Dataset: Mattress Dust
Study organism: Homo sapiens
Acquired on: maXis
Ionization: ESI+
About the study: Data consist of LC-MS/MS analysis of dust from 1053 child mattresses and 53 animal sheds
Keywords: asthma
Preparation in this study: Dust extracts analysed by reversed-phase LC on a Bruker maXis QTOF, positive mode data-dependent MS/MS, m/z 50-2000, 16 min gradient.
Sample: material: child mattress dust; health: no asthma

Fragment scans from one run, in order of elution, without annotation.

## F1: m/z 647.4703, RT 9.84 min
647.470 999

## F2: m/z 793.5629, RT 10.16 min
793.565 999
184.074 93

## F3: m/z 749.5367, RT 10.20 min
749.536 999
184.070 24

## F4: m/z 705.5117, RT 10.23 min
705.510 999
703.480 23

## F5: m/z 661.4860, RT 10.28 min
661.486 999
661.358 30

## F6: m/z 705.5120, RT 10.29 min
705.511 999
703.468 47
184.072 48

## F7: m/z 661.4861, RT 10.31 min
661.486 999
661.357 19

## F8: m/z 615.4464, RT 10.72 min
615.444 999
377.225 47

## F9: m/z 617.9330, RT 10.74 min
615.444 999
377.213 188
283.262 414
255.230 202
177.113 265
166.090 337
144.078 317
133.089 185

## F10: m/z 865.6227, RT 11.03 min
865.624 999
177.112 39

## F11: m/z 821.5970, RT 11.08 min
821.596 999
184.073 35

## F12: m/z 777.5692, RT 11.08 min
777.569 999
775.551 17
184.073 31

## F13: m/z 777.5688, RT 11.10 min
777.569 999
184.074 57
133.088 27

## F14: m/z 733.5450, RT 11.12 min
733.543 999
184.073 10

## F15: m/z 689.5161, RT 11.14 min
689.519 999
687.501 27

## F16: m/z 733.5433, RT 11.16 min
733.544 999
595.473 35

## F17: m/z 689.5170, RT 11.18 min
689.517 999
687.494 18

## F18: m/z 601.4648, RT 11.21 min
601.466 999
599.447 9

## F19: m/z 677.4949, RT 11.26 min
677.496 999
675.562 75
675.523 52

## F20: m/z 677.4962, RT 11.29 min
677.499 999
676.550 54

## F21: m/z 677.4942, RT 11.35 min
677.494 999
675.545 28
505.349 31
489.349 27
421.222 36

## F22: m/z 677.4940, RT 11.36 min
677.494 999
675.537 60
674.505 27
421.218 103

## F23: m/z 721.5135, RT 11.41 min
721.516 999
719.554 75
718.557 66
534.387 54
533.374 130
437.220 51
227.130 67
211.096 93

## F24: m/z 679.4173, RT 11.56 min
679.416 999
677.498 196
676.551 87
568.289 106
567.296 114
420.278 54
419.278 179
283.263 54

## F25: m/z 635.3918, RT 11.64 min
635.391 999
633.465 160
525.273 54
524.268 66
523.267 192
375.252 148

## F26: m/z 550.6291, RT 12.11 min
550.630 999

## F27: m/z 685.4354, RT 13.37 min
685.436 999
683.516 54

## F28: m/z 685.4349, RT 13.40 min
685.435 999
683.524 89
